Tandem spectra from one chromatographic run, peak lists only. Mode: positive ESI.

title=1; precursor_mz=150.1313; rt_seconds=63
97.9881=9%
106.0676=18%
116.9319=19%
117.0385=7%
119.0711=15%
120.0843=12%
121.0883=18%
122.0978=17%
134.0967=30%
134.9410=18%
135.0627=6%
135.1048=100%
136.1072=28%
137.1523=5%
138.0955=17%
138.9368=24%
138.9523=18%
147.0362=20%
150.1326=16%
END

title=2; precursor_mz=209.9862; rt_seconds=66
88.9510=24%
97.9566=17%
106.9628=38%
115.9682=18%
117.9379=17%
118.9386=22%
120.0829=19%
120.9547=27%
120.9765=17%
122.9510=24%
124.9755=47%
127.9409=23%
133.9801=100%
134.9424=32%
140.9571=28%
141.0201=19%
142.9843=45%
146.0339=18%
152.9595=28%
154.9613=17%
156.9721=24%
158.9711=36%
162.9079=18%
163.9608=20%
168.9278=19%
170.9618=19%
176.9840=31%
177.1819=19%
END

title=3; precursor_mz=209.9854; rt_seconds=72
88.9575=22%
97.9591=24%
104.9456=17%
104.9660=20%
106.9643=23%
115.9704=60%
116.9285=23%
120.9857=17%
124.9722=60%
128.9651=17%
133.9789=100%
134.0358=20%
134.9456=18%
135.0354=17%
140.9617=68%
141.9224=21%
142.9842=18%
145.9523=25%
148.9492=28%
152.9555=20%
154.9643=21%
158.9460=22%
160.9873=18%
161.9572=18%
165.0222=23%
172.9536=18%
176.9785=37%
196.9254=20%
END

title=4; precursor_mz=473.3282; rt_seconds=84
200.0608=49%
202.0622=21%
207.0733=49%
208.0621=20%
213.0668=21%
223.0641=62%
224.0602=19%
225.0817=22%
241.0728=21%
248.9187=27%
260.9096=23%
306.8257=22%
314.1194=19%
337.3293=19%
339.1008=20%
344.8641=18%
348.8485=25%
357.8680=18%
369.1789=21%
378.8663=22%
403.8076=20%
406.2107=22%
409.0394=18%
412.3830=22%
413.2402=23%
433.3056=21%
438.2411=23%
473.3219=100%
END

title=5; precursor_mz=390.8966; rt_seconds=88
119.9590=28%
134.9424=25%
136.0617=25%
149.0277=100%
205.0848=23%
212.9362=26%
215.9380=23%
221.9273=31%
222.8889=29%
283.2003=26%
284.8504=28%
292.8957=38%
293.8550=31%
293.9096=24%
301.8784=25%
301.9545=27%
303.0310=24%
309.9013=25%
312.9110=30%
329.2278=25%
329.2567=28%
331.3871=25%
334.3718=26%
334.8763=28%
345.3376=30%
352.8780=26%
360.8638=28%
372.8977=24%
END

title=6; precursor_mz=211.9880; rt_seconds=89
96.9666=17%
97.9611=45%
106.9651=29%
113.0557=16%
115.9712=92%
116.9314=18%
120.9572=16%
124.9741=100%
125.9691=17%
125.9856=28%
132.9413=19%
133.9780=81%
134.9762=20%
135.9758=17%
136.9451=16%
140.9618=36%
142.9866=20%
145.9526=16%
156.9774=33%
163.9610=32%
164.9633=17%
172.9682=39%
174.9089=16%
178.9830=16%
186.9371=29%
186.9637=32%
186.9834=18%
194.9197=18%
END

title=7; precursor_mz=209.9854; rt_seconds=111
88.9523=55%
97.9594=32%
106.9620=45%
107.9287=16%
115.9643=20%
116.9301=17%
120.9474=17%
122.9468=16%
124.9740=34%
133.9802=100%
134.9422=28%
136.9464=38%
138.9523=19%
140.9595=47%
142.9846=45%
145.9549=18%
146.9630=15%
147.9621=16%
150.9034=15%
152.9516=18%
154.9592=18%
158.9720=46%
162.9119=18%
163.9638=20%
164.9644=16%
185.0588=22%
194.9117=17%
199.9270=16%
END

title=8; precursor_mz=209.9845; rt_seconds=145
88.9540=25%
97.9583=45%
106.9665=28%
115.9706=100%
116.9330=34%
118.9368=25%
122.9837=22%
124.9747=91%
133.9803=75%
134.9413=19%
136.9500=28%
138.9766=17%
140.9619=51%
145.9502=17%
146.9521=19%
150.9520=19%
151.9345=19%
154.9841=17%
158.9684=33%
165.0681=18%
168.9258=18%
172.9693=22%
176.9830=42%
178.9219=18%
194.9057=19%
195.9073=20%
198.9216=19%
205.8493=17%
END

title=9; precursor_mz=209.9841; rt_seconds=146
88.9500=44%
97.9567=83%
106.9645=65%
115.9672=32%
116.9342=19%
122.9472=42%
124.9402=18%
124.9763=39%
125.9410=24%
133.9799=100%
134.9412=53%
134.9776=20%
138.9673=19%
140.9622=58%
141.9595=25%
142.9675=19%
142.9877=45%
145.0668=22%
145.9551=20%
157.9565=18%
160.9148=19%
163.9660=22%
166.9657=18%
167.9200=19%
170.9598=18%
172.9667=19%
182.9049=22%
184.9751=22%
END

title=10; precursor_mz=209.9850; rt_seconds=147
88.9522=18%
97.9630=22%
106.9648=39%
115.9657=18%
116.9289=19%
118.9369=17%
124.9744=100%
128.9629=20%
133.9791=32%
134.9383=40%
136.9501=22%
138.9673=20%
139.9639=17%
140.9610=33%
141.9676=18%
142.9839=58%
145.9528=22%
150.9134=20%
150.9672=17%
152.9540=18%
154.9545=19%
158.9704=58%
162.9021=19%
163.9632=19%
172.9635=18%
174.9696=19%
178.9102=18%
194.9065=21%
END

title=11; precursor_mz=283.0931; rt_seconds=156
98.9879=14%
116.9378=17%
136.0621=100%
137.0688=27%
144.0047=15%
167.0045=16%
185.8913=17%
191.9170=17%
198.9191=18%
205.8896=17%
212.1474=18%
213.8640=18%
221.9633=17%
222.9160=19%
224.8951=15%
225.9003=15%
226.9424=19%
227.9118=16%
229.9504=16%
231.8889=18%
236.9163=15%
240.2392=17%
244.9282=17%
245.8880=14%
252.9578=15%
259.8954=17%
260.9296=22%
269.9202=16%
END

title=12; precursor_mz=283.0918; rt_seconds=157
94.0440=10%
119.0359=13%
131.0529=9%
136.0621=100%
137.0637=16%
147.0826=9%
159.0340=8%
172.0285=10%
173.1214=10%
176.1246=9%
184.9266=8%
186.9048=10%
190.9478=8%
200.9456=10%
213.9543=9%
214.9306=10%
221.9337=10%
224.8845=11%
228.8984=11%
232.0132=8%
232.9357=13%
233.8995=9%
249.9000=10%
251.9089=9%
260.9103=9%
260.9360=9%
261.8975=9%
270.9249=9%
END

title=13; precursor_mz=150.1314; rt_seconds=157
90.9033=16%
104.0120=12%
105.0763=10%
106.0639=13%
108.0820=12%
112.9586=12%
116.9313=12%
116.9851=25%
119.0715=23%
120.0815=22%
122.1049=5%
134.0968=52%
135.1048=100%
136.1094=24%
150.1310=18%
END

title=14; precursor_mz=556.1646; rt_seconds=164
109.0533=11%
119.0386=13%
127.0579=12%
130.1066=14%
134.0380=15%
136.0639=100%
137.0689=10%
200.9900=11%
207.0834=14%
243.8365=10%
247.0510=10%
314.8679=13%
340.3776=10%
366.9571=12%
378.3477=13%
411.9348=10%
427.3445=13%
432.7634=15%
434.8567=12%
439.3503=10%
442.3296=18%
442.4803=12%
451.1827=13%
458.9447=10%
462.8156=12%
464.8236=12%
501.7313=12%
551.8436=10%
END

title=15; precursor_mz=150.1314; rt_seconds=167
91.0531=8%
92.0567=8%
94.0629=7%
97.9923=7%
101.9539=7%
105.0659=8%
106.0658=8%
116.9301=10%
117.0668=20%
118.0658=7%
119.0865=9%
119.9590=10%
120.0816=29%
121.0820=10%
122.1002=7%
128.9696=9%
132.0868=7%
132.9528=8%
134.0990=66%
134.9354=9%
135.0538=5%
135.1041=100%
136.1097=17%
137.1107=8%
138.9555=7%
144.9493=6%
148.1124=6%
150.1324=14%
END

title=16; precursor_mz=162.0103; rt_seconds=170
88.9538=100%
93.0752=22%
97.9600=41%
97.9903=13%
101.9559=15%
105.0046=15%
106.9649=35%
115.9680=16%
116.9339=33%
116.9720=16%
120.0876=18%
120.9383=20%
122.0232=16%
124.9727=38%
125.9766=27%
133.0605=9%
133.9790=36%
134.0979=13%
134.9404=27%
135.0999=14%
136.9433=20%
138.9366=13%
138.9530=45%
142.9839=27%
145.9837=21%
149.1240=10%
154.9468=16%
156.9624=11%
END

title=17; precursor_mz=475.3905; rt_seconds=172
128.9921=19%
133.0528=51%
135.0309=22%
149.0519=28%
167.0519=27%
179.0042=20%
199.1293=25%
202.0552=20%
207.0688=100%
210.0709=23%
223.0661=35%
225.0661=20%
233.0536=23%
288.8918=23%
290.8537=22%
290.9114=20%
316.9016=29%
323.2249=24%
332.2208=20%
345.8740=22%
360.3686=22%
362.8322=32%
365.1864=22%
379.8549=23%
381.1554=32%
397.3670=21%
433.8611=19%
473.3174=56%
END

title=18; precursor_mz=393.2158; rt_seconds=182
126.0527=9%
135.0006=9%
149.0277=19%
215.0820=9%
227.0651=9%
227.1100=10%
234.0149=10%
243.9548=10%
260.8585=10%
264.9113=9%
265.1737=9%
267.0832=9%
267.9095=9%
268.9202=9%
276.8973=11%
277.1610=9%
297.9015=9%
303.3187=11%
310.8305=10%
320.7218=12%
328.3799=11%
330.9164=9%
338.3320=9%
350.8740=9%
356.8940=10%
359.8741=10%
366.3932=12%
393.2104=100%
END

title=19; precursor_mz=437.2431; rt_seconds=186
127.0893=65%
177.9887=82%
224.8961=64%
246.9229=68%
254.1141=81%
260.2963=70%
269.9264=77%
280.9349=69%
282.1832=68%
283.0028=70%
285.2168=66%
303.8666=64%
304.8735=86%
328.3150=83%
332.3698=65%
332.4133=83%
345.8743=65%
345.9927=77%
347.1301=64%
351.0903=91%
351.3812=68%
355.8571=77%
357.2475=75%
362.8591=66%
366.8925=100%
394.8364=81%
405.3173=71%
424.2484=64%
END

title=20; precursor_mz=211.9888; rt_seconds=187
96.9936=16%
97.9610=48%
106.9664=30%
111.0817=15%
115.9699=43%
121.9508=16%
122.9509=16%
124.0897=15%
124.9743=24%
125.9388=15%
125.9857=24%
128.0244=17%
133.9813=100%
134.9775=16%
142.9862=24%
143.9520=15%
143.9878=16%
145.9526=16%
148.9759=15%
158.9691=38%
161.9609=17%
163.9663=15%
164.9633=16%
168.9025=17%
172.9679=28%
175.9554=14%
176.9853=27%
194.9086=15%
END

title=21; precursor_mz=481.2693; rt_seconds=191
171.0613=83%
171.0795=75%
181.1355=83%
210.0625=70%
232.9354=82%
242.1151=75%
256.9172=63%
263.1167=63%
276.1581=69%
322.3564=80%
328.0014=73%
337.8748=77%
344.1776=100%
345.2281=73%
346.8300=94%
368.8737=72%
370.1859=90%
374.3059=89%
375.8592=68%
380.8063=66%
386.8497=72%
402.8091=80%
403.3365=66%
438.7961=75%
440.9582=93%
457.2030=68%
479.2173=72%
479.3025=66%
END

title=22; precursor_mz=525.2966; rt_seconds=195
129.1075=67%
166.0618=71%
173.1002=86%
199.0761=62%
293.8962=60%
296.7211=67%
301.8925=62%
316.9374=68%
338.8521=82%
340.9950=64%
346.8521=62%
351.3701=73%
352.8751=71%
357.3416=86%
369.9944=62%
370.3620=85%
384.2042=68%
385.1644=68%
390.3137=82%
390.9785=75%
392.9130=100%
404.3523=56%
408.8629=66%
427.8799=64%
431.8038=73%
436.1777=60%
438.7418=64%
485.8207=56%
END

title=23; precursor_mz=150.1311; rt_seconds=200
94.0659=9%
103.0560=9%
104.0504=9%
105.0658=8%
107.0889=6%
108.0487=8%
114.9340=7%
116.9311=12%
117.0559=11%
119.0670=10%
120.0827=17%
120.9397=9%
122.0628=5%
122.0928=9%
134.0983=42%
135.0676=8%
135.1047=100%
135.1486=3%
136.1127=9%
137.0640=6%
138.0889=8%
138.9507=7%
148.1075=8%
END

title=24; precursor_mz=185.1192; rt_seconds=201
88.9537=41%
89.9531=25%
97.9588=23%
97.9942=21%
98.9580=19%
100.9353=33%
106.9653=20%
113.0091=19%
115.9689=24%
117.9296=20%
118.9367=19%
119.9634=20%
120.9221=17%
122.9495=18%
124.9749=50%
133.9806=100%
134.9404=20%
134.9793=24%
137.9765=21%
138.9506=20%
140.9543=18%
142.9889=35%
143.9877=21%
145.9525=20%
158.9669=21%
163.9628=19%
174.9822=23%
178.9803=21%
END

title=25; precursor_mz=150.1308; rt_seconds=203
94.0667=9%
95.0673=6%
100.9365=9%
100.9557=7%
108.0818=11%
118.0594=9%
118.9671=8%
120.0765=16%
122.0981=9%
123.1007=9%
134.0965=46%
134.9451=5%
135.1053=100%
135.1312=13%
136.1089=16%
137.1783=4%
144.0427=5%
150.1309=15%
END

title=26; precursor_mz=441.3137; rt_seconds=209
93.0715=16%
116.0707=60%
150.0588=15%
185.1667=100%
187.1656=15%
199.1789=15%
213.1564=51%
214.1701=15%
229.1576=16%
270.8557=16%
296.8444=16%
305.0959=16%
305.3532=17%
310.8621=14%
311.8770=16%
313.1928=13%
331.7968=14%
335.4135=16%
342.3818=16%
343.2440=17%
351.8663=13%
352.8675=19%
362.1959=15%
362.9008=13%
373.9709=16%
392.8182=14%
398.8127=18%
411.3414=15%
END

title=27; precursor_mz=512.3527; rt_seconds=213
116.0736=22%
120.0789=10%
143.1177=28%
171.1127=100%
172.1214=15%
199.1805=22%
226.1481=9%
239.1711=15%
248.9439=10%
277.0614=10%
284.1967=49%
285.1997=29%
285.2401=10%
290.8978=10%
297.1391=10%
362.8322=9%
372.8745=10%
377.1872=11%
377.8639=9%
386.3210=12%
386.7983=10%
386.8805=10%
401.4677=13%
403.2641=11%
430.1094=11%
439.8676=12%
449.8252=9%
492.8198=10%
END

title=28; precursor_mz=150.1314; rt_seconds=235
90.9769=9%
94.0765=9%
104.0505=4%
106.0617=8%
108.0902=7%
108.9090=8%
115.0515=3%
116.9312=8%
119.0780=13%
120.0835=44%
120.1336=3%
121.0864=7%
122.0993=7%
123.0743=10%
133.9737=8%
134.0970=59%
134.9392=16%
135.1041=100%
136.1095=10%
137.1527=7%
144.9638=6%
150.1291=18%
END

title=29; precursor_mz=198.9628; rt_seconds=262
98.0318=12%
106.0823=9%
114.9790=13%
120.9512=19%
122.9508=42%
123.9480=23%
124.9448=8%
126.9437=10%
134.9438=10%
138.9527=47%
139.9521=16%
140.9627=100%
141.9344=16%
141.9581=10%
143.0081=8%
148.9736=14%
150.9558=15%
156.9641=40%
157.9591=7%
158.9717=73%
166.9504=8%
169.0838=9%
169.9648=9%
174.9759=40%
175.0381=12%
176.9801=41%
194.9151=18%
194.9894=14%
END

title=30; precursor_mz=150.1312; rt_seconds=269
50.9854=5%
91.0570=7%
94.0658=6%
106.0637=5%
107.0769=6%
108.0788=5%
115.0556=7%
119.0768=5%
119.9264=6%
120.0817=17%
121.0886=8%
122.0607=6%
122.0974=10%
124.0764=3%
132.0068=7%
134.0450=3%
134.0976=41%
135.1054=100%
136.1067=20%
136.9081=3%
138.1006=4%
150.1276=19%
END

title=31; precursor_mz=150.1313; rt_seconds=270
91.0551=7%
92.8835=3%
101.9540=6%
103.0562=5%
106.0665=10%
107.0737=4%
108.0798=11%
116.9292=6%
119.0736=8%
120.0839=15%
122.9507=4%
134.0973=42%
134.9417=5%
135.1055=100%
135.8808=3%
136.1091=21%
136.9803=6%
137.1155=6%
140.1476=3%
150.1286=20%
END

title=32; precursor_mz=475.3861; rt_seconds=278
149.0392=22%
149.0562=16%
159.0992=26%
200.0619=53%
201.0778=14%
202.0582=14%
207.0694=33%
223.0605=100%
224.0674=15%
224.1389=18%
236.9653=16%
240.1713=20%
268.1444=22%
282.8927=17%
290.8305=17%
292.8840=23%
330.3848=18%
332.8456=14%
352.3372=14%
356.8643=15%
360.2408=19%
381.3815=21%
382.8404=22%
387.9311=21%
405.9149=17%
413.2776=20%
426.7941=15%
473.3288=14%
END

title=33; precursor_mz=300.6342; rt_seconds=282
120.0919=29%
131.1050=31%
157.0197=30%
159.1240=33%
162.9399=30%
187.0540=33%
200.0796=30%
232.1127=35%
234.0177=29%
235.1265=30%
244.1315=29%
248.1752=30%
251.0143=31%
252.1950=30%
253.1333=100%
261.0158=30%
262.1398=33%
271.1405=35%
END

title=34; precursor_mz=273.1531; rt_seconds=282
93.0714=64%
105.0699=81%
107.0840=82%
121.1038=59%
123.1160=59%
143.0893=65%
158.9272=75%
159.0738=65%
159.1147=97%
160.0794=58%
177.1213=58%
178.0735=59%
182.9397=59%
194.0924=59%
204.1225=60%
206.1189=60%
210.1025=64%
210.9486=60%
222.1288=65%
222.9245=65%
225.1626=60%
239.9334=60%
245.1870=69%
253.1348=63%
270.0667=100%
END

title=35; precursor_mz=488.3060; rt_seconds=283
241.1865=31%
244.0384=32%
246.9946=55%
293.2343=49%
293.9538=35%
298.2069=35%
301.2112=31%
312.9128=57%
320.8283=38%
323.2283=31%
335.0378=39%
337.9400=41%
349.3654=31%
352.8372=33%
370.8787=35%
372.8013=48%
375.9203=31%
379.3468=65%
388.3575=34%
390.2187=36%
390.8677=32%
396.6689=38%
411.1754=30%
413.2647=100%
414.2622=60%
431.0342=29%
460.7453=29%
470.2849=38%
END

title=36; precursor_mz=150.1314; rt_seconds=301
91.9480=4%
100.9518=6%
104.0486=6%
105.0620=4%
106.0659=5%
107.0871=6%
108.0779=4%
108.0944=5%
115.0567=5%
116.9335=6%
116.9701=3%
118.0617=6%
120.0812=22%
121.0889=5%
122.0609=5%
133.0838=5%
134.0977=42%
135.0610=3%
135.1051=100%
136.1083=11%
136.8850=2%
136.9129=3%
136.9875=3%
148.1151=5%
END

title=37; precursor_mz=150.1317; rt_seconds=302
94.0647=4%
105.0740=3%
106.0636=4%
107.0780=5%
110.9767=3%
115.0599=2%
116.9322=4%
118.0643=4%
120.0813=10%
121.0888=4%
122.0936=3%
124.0142=4%
132.0775=3%
133.0715=4%
134.0972=46%
134.9411=4%
135.1046=100%
135.9665=1%
136.0686=2%
136.1076=11%
137.0710=2%
137.0989=4%
141.9531=3%
150.1287=8%
END

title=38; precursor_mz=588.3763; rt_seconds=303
125.0001=7%
156.0561=6%
184.0736=100%
185.0788=12%
289.2132=6%
331.2420=8%
344.8494=6%
388.9657=13%
403.2880=6%
405.3043=9%
408.9228=8%
409.7804=7%
412.7873=7%
420.3504=7%
424.8425=11%
438.2037=6%
440.8113=7%
441.9235=7%
458.8081=6%
462.8110=6%
462.8924=6%
496.3117=9%
502.8193=7%
510.8437=6%
512.3201=9%
517.2645=6%
520.7828=6%
522.8240=6%
END

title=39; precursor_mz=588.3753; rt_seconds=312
90.9793=10%
106.0558=8%
125.0985=10%
137.0621=9%
166.0580=10%
179.1405=7%
184.0736=100%
185.0743=8%
186.0776=8%
202.9051=10%
213.1692=7%
274.9626=10%
287.0487=7%
289.2141=7%
331.2611=8%
405.3064=8%
412.8452=11%
418.8026=10%
421.8219=8%
431.2878=11%
457.8295=7%
458.4728=8%
466.8973=7%
470.7583=7%
480.3452=8%
489.2843=9%
493.8202=8%
542.8032=8%
END

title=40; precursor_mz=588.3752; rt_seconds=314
119.0932=13%
179.1377=10%
184.0736=100%
185.0782=11%
257.1882=12%
258.1156=12%
265.0088=12%
298.9091=12%
313.0981=11%
331.2703=26%
341.3739=13%
373.7904=13%
405.3097=12%
408.8150=11%
420.9187=11%
456.8609=12%
459.8541=11%
460.0845=14%
462.8591=13%
464.8608=10%
469.0625=13%
478.2751=14%
490.2749=12%
490.7906=11%
512.2491=16%
521.1655=11%
530.2230=11%
570.3611=18%
END

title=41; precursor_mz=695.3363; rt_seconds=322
124.0809=100%
129.1030=84%
176.0267=85%
358.8933=59%
365.0956=53%
408.9355=60%
429.8417=54%
455.4388=88%
465.8866=29%
489.7327=66%
520.7700=59%
520.9789=63%
526.7821=51%
533.2469=84%
533.3184=59%
548.8188=53%
553.7812=72%
556.8437=71%
562.7578=40%
574.7513=81%
585.2525=90%
603.1873=43%
628.0831=56%
631.7944=47%
693.2325=66%
END

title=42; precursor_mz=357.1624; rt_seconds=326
105.0704=16%
119.0869=15%
131.0017=31%
138.0274=17%
147.0290=31%
155.0292=14%
156.0354=76%
158.9991=29%
161.0745=12%
161.1358=12%
173.0121=20%
177.0472=12%
182.0396=16%
191.0397=14%
194.0967=21%
195.1074=19%
203.0181=13%
217.0396=22%
219.0520=14%
228.0572=64%
237.0611=23%
261.0263=24%
275.0398=14%
275.1172=17%
276.1290=100%
293.0541=43%
311.0617=29%
315.1639=26%
END

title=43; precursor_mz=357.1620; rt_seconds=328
95.0867=24%
111.0209=18%
129.0194=18%
131.0030=21%
143.0032=27%
147.0331=30%
156.0366=100%
157.0448=19%
158.9927=19%
177.0077=26%
182.0326=43%
191.0345=19%
201.0019=20%
219.0156=23%
219.0462=25%
228.0551=82%
237.0618=79%
261.0291=28%
275.1436=20%
276.1310=88%
293.0609=63%
294.0551=20%
298.8572=20%
305.8910=19%
312.8901=19%
315.1662=23%
342.3892=18%
355.2920=17%
END

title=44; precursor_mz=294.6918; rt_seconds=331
98.9856=16%
106.0861=16%
148.0928=17%
150.9766=18%
161.9607=18%
179.1481=40%
184.0753=100%
186.0943=16%
205.1558=16%
207.9330=16%
209.8948=20%
214.9152=30%
218.0955=17%
227.0258=19%
228.9128=16%
229.8411=16%
236.9126=20%
243.1252=17%
247.2084=18%
247.9776=17%
250.9480=17%
251.9053=22%
253.2009=18%
258.0117=19%
260.9256=16%
271.9275=17%
279.9407=17%
291.9202=19%
END

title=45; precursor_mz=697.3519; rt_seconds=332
120.0789=44%
129.1030=63%
288.9191=78%
348.1579=73%
357.6538=69%
442.8531=43%
461.8743=65%
492.2813=76%
500.8626=71%
522.8154=100%
526.7590=59%
528.9217=55%
533.9131=53%
535.2883=85%
545.0160=55%
547.2251=53%
561.0781=50%
562.7575=51%
580.6921=79%
594.2512=59%
614.7377=53%
622.4346=41%
628.3557=51%
678.1974=40%
687.7411=46%
693.0173=48%
695.3559=74%
695.4451=43%
END

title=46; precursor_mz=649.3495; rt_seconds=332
184.0775=39%
235.2006=47%
252.1288=62%
331.8910=54%
346.7038=29%
390.7973=28%
427.1102=56%
430.9852=34%
453.0717=30%
467.8041=31%
474.7946=60%
487.2838=37%
502.0258=51%
506.8576=47%
520.7908=41%
521.7602=66%
529.2042=45%
529.2455=35%
537.8522=48%
541.2205=100%
542.2335=68%
547.2335=35%
556.0312=31%
565.2436=45%
576.7710=49%
583.7510=31%
591.7360=28%
634.2375=28%
END

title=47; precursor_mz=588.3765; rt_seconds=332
133.0974=15%
173.0256=49%
175.1522=24%
179.1454=24%
184.0723=100%
223.1832=18%
260.0748=31%
331.2589=39%
332.2621=39%
369.2596=16%
370.2814=18%
375.3036=17%
387.2940=24%
397.2166=17%
405.2997=80%
418.9158=16%
423.3081=21%
431.9070=17%
437.7668=16%
464.3112=17%
467.2662=16%
474.7946=16%
485.2747=23%
486.2856=16%
503.2712=36%
504.2819=26%
511.2625=19%
572.2936=21%
END

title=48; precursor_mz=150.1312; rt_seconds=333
91.0531=4%
92.0566=5%
94.0667=4%
103.0540=5%
103.8820=4%
106.0678=6%
107.0539=8%
107.0683=3%
108.0846=4%
109.0834=5%
116.9289=6%
117.0732=4%
118.0636=5%
119.0719=5%
120.0807=54%
122.0958=9%
132.0844=4%
134.0964=56%
135.0028=5%
135.1046=100%
135.1277=5%
135.9704=4%
136.1072=17%
137.1153=5%
138.1028=4%
138.9437=3%
144.8415=4%
150.1301=17%
END

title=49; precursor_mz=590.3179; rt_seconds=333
98.9864=16%
104.1072=15%
124.9987=19%
173.0245=42%
173.1315=12%
175.1474=14%
179.1435=42%
184.0747=44%
185.0818=24%
213.1395=12%
245.0936=15%
303.2642=23%
331.2629=45%
332.2645=23%
405.3047=100%
406.3022=46%
413.8434=12%
418.2880=20%
418.9766=13%
423.3017=23%
451.8438=12%
452.3346=13%
453.7664=16%
485.2534=28%
486.2941=14%
503.2790=43%
504.2865=17%
504.5927=12%
END

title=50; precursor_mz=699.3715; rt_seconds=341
107.9661=61%
132.9873=91%
153.0626=75%
179.1403=76%
183.1096=75%
235.1581=72%
239.1915=60%
267.2098=66%
289.9316=90%
313.1085=73%
315.0484=61%
353.3203=79%
401.8472=60%
420.9103=72%
437.1935=73%
475.0466=64%
489.9883=64%
491.7652=79%
497.2263=78%
511.8301=55%
528.7802=61%
537.3081=100%
566.0865=85%
571.7639=58%
575.7634=69%
610.5807=69%
617.8013=85%
657.1966=63%
END

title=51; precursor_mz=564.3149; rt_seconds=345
104.1074=11%
119.0846=10%
121.1063=11%
122.1180=11%
123.0832=12%
133.1036=12%
146.9830=100%
147.0126=12%
147.9840=18%
149.0951=12%
162.1530=11%
171.1057=11%
201.1655=11%
267.2079=14%
285.2171=11%
286.2331=11%
296.9991=14%
298.8954=12%
338.8342=10%
345.9968=11%
347.8242=12%
359.2579=35%
381.2399=45%
381.2780=11%
382.2459=27%
383.2661=15%
505.2336=89%
506.2292=28%
END

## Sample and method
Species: Acropora yongei
Acquired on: maXis
Run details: extract: 70% methanol; method: C18 UPLC, positive ESI, maXis Q-TOF; material: coral tissue extract
Data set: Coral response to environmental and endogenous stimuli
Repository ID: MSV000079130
